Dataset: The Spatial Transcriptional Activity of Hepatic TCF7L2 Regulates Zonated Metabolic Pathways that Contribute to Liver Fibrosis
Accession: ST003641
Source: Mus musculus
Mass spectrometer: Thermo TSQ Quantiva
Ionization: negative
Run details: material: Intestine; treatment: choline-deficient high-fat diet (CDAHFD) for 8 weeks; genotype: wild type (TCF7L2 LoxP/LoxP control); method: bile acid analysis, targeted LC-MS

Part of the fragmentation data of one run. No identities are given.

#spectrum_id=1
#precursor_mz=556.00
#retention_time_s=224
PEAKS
556.0000: 100.0

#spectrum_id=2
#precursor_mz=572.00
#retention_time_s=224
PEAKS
572.0000: 100.0

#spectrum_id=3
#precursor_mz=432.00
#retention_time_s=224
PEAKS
432.0000: 100.0

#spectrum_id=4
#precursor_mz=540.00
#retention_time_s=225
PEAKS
540.0000: 100.0

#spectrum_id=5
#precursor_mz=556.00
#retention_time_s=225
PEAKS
556.0000: 100.0

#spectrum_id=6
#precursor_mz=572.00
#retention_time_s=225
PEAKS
572.0000: 100.0

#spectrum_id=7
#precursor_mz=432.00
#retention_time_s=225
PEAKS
432.0000: 100.0

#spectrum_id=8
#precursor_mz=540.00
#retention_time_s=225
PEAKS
540.0000: 100.0

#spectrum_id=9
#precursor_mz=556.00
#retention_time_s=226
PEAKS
556.0000: 100.0

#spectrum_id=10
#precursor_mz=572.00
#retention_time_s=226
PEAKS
572.0000: 100.0

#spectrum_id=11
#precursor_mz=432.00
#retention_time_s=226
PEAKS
432.0000: 100.0

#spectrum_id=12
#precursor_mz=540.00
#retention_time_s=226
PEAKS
540.0000: 100.0
